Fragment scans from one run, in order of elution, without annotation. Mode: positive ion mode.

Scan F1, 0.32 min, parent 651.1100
	112.051: 999
	288.038: 344
	306.048: 213
	162.066: 128
	152.057: 117
	176.995: 95
	500.047: 86
	178.061: 47
	190.062: 41
	113.054: 23
	289.041: 23

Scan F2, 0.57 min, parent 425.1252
	338.057: 999
	322.062: 452
	425.123: 100
	197.045: 89
	339.060: 74
	351.088: 61
	164.001: 36
	70.065: 31
	381.135: 24
	198.051: 24
	148.006: 23
	323.066: 20

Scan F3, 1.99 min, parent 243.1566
	139.073: 999
	243.155: 292
	151.073: 153
	102.091: 81
	123.116: 23
	185.114: 23
	91.913: 21
	70.065: 20

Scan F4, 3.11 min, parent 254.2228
	254.223: 999
	153.138: 216
	170.165: 112
	75.690: 23
	101.352: 20
	102.433: 20
	115.582: 19
	139.571: 19
	90.381: 19
	63.597: 18
	61.259: 18
	54.526: 16
	96.525: 16

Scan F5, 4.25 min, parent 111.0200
	88.004: 999
	97.010: 353
	89.002: 229
	98.007: 97
	70.958: 91
	70.942: 85
	87.004: 71
	69.934: 41
	78.999: 26
	79.018: 25
	88.968: 23
	88.952: 22
	77.999: 21

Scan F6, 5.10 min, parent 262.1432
	262.144: 999
	238.879: 116
	221.118: 114
	233.900: 61
	158.082: 28
	123.116: 25
	76.990: 25
	75.915: 24

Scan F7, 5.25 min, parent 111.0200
	88.004: 999
	97.009: 332
	89.002: 235
	87.004: 158
	98.007: 68
	70.942: 60
	70.958: 54
	78.999: 46
	77.999: 35
	69.934: 20

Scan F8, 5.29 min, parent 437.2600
	293.185: 999
	247.181: 474
	377.243: 448
	275.175: 211
	153.102: 74
	331.240: 67
	276.160: 62
	353.208: 56
	395.256: 54
	397.040: 54
	233.215: 53
	228.807: 48
	417.168: 42
	79.037: 38

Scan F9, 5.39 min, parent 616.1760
	616.177: 999
	557.163: 470
	498.150: 185
	558.169: 51
	72.081: 42
	600.471: 38

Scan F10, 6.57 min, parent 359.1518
	341.179: 999
	359.151: 326
	189.005: 262
	203.021: 221
	185.011: 215
	140.984: 169
	131.000: 160
	174.991: 148
	143.000: 92
	117.959: 79
	177.020: 76
	317.208: 70
	249.043: 68
	211.027: 63
	182.994: 62
	318.212: 61
	231.067: 58
	199.026: 57

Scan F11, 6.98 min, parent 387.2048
	285.173: 999
	303.183: 535
	267.163: 167
	170.032: 43
	71.097: 40
	62.885: 34

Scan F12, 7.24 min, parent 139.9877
	116.972: 999
	57.935: 164
	98.961: 101
	74.097: 71
	139.988: 54
	56.965: 34

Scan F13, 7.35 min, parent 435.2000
	435.204: 999
	257.031: 415
	243.016: 397
	140.984: 393
	157.016: 377
	169.026: 337
	285.063: 325
	189.005: 298
	245.031: 267
	185.011: 245
	231.017: 239
	229.000: 218
	113.000: 200
	167.036: 198
	201.006: 135
	183.031: 135
	297.064: 132
	131.000: 130

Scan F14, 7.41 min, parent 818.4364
	325.211: 999
	62.982: 206
	88.997: 197
	162.907: 100
	428.159: 91
	326.214: 80
	818.448: 63
	323.194: 36
	325.173: 33
	793.912: 23
	423.666: 22
	163.916: 20
	723.768: 20

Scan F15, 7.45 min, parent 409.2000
	335.167: 999
	333.151: 286
	336.170: 217
	331.135: 56
	334.161: 53
	335.207: 47
	409.199: 44
	351.162: 41
	196.157: 33
	271.130: 31
	214.834: 31
	221.769: 31
	71.950: 30
	316.189: 29
	229.239: 27
	101.059: 27
	112.847: 26

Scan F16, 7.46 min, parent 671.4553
	317.178: 999
	337.206: 249
	319.194: 246
	335.190: 163
	318.184: 34
	393.231: 34
	451.822: 20

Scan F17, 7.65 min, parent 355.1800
	191.001: 999
	187.006: 610
	205.017: 553
	176.985: 495
	313.147: 327
	172.991: 300
	201.022: 284
	314.149: 224
	132.996: 203
	192.003: 175
	95.016: 170
	311.131: 163
	159.011: 159
	144.996: 156
	183.048: 155
	188.008: 127
	192.999: 124
	131.088: 120

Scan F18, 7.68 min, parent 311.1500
	189.006: 999
	174.990: 552
	185.011: 513
	203.021: 455
	131.000: 320
	170.995: 264
	199.026: 261
	143.000: 187
	157.016: 154
	181.052: 141
	167.036: 137
	195.067: 116
	213.041: 103
	309.137: 97
	171.031: 91
	145.016: 90
	293.226: 87
	153.020: 79

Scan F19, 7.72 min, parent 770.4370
	301.211: 999
	88.997: 342
	404.159: 279
	770.434: 116
	162.907: 115
	302.215: 94
	418.140: 81
	62.982: 40
	448.185: 34
	405.164: 30
	422.171: 26
	116.992: 23
	433.164: 22
	423.174: 22
	401.135: 22
	209.756: 21

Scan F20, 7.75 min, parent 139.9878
	116.972: 999
	57.935: 163
	98.961: 98
	74.097: 81
	139.988: 52

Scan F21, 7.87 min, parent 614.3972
	334.159: 999
	55.935: 224
	182.081: 193
	210.076: 163
	228.087: 149
	340.212: 96
	277.089: 82
	90.947: 80
	332.142: 74
	335.163: 70
	72.937: 67
	278.095: 67
	488.682: 58
	151.976: 57
	511.346: 53
	155.071: 48
	358.222: 46
	199.255: 46

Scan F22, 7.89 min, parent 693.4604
	337.167: 999
	189.005: 468
	225.041: 228
	174.990: 138
	203.021: 135
	185.011: 122
	338.169: 102
	239.058: 70
	170.996: 68
	184.074: 54
	199.026: 49
	181.052: 44
	213.042: 41
	167.037: 40
	444.463: 36
	171.032: 35
	491.236: 34
	355.193: 33

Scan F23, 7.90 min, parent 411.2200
	337.182: 999
	355.193: 587
	335.166: 415
	336.175: 117
	333.151: 115
	411.219: 104
	146.974: 104
	72.937: 53
	338.187: 51
	378.209: 45
	353.175: 34
	151.977: 30
	90.948: 30
	380.246: 29
	237.056: 29
	55.935: 27
	71.930: 26
	237.301: 24

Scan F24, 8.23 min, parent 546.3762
	546.376: 999
	434.247: 310
	297.720: 45
	472.579: 40
	170.932: 38
	319.339: 37
	175.830: 35
	83.896: 33

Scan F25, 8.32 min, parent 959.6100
	189.006: 999
	185.011: 799
	203.020: 483
	199.027: 447
	174.990: 423
	339.184: 407
	181.053: 314
	170.995: 261
	209.083: 138
	213.042: 117
	143.000: 116
	167.036: 111
	157.016: 106
	311.010: 105
	217.037: 104
	286.974: 101
	131.000: 100
	181.016: 84

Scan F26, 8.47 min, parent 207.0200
	115.964: 999
	133.975: 220
	184.002: 114
	165.991: 79
	156.991: 46
	116.972: 44

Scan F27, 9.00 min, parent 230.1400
	230.142: 999
	148.087: 269
	58.066: 102
	68.080: 57

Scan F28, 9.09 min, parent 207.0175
	115.964: 999
	133.975: 228
	184.002: 121
	165.991: 91
	156.991: 49
	116.972: 35
	165.114: 33
	113.964: 31

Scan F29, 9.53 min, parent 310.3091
	310.308: 999
	246.978: 103
	111.118: 45
	153.202: 40
	53.013: 31

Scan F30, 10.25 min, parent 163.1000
	163.098: 999
	105.034: 145
	89.077: 58
	96.048: 50

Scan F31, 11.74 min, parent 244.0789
	244.080: 999
	226.068: 129
	159.898: 59
	91.946: 55

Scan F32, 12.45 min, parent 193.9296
	135.044: 999
	188.925: 711
	193.930: 512
	170.914: 392
	58.066: 296
	170.973: 163
	113.964: 62
	164.984: 60
	141.970: 50
	107.049: 37
	107.911: 33
	112.052: 31
	140.930: 30
	78.939: 28

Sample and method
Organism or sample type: Mus musculus
Mass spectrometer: Q Exactive
Preparation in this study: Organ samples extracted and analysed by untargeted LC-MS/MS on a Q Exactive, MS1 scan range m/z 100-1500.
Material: spleen
Sex: female
Dataset: ABX 3D Mouse Plates 22-28
Tags: 3DMouse
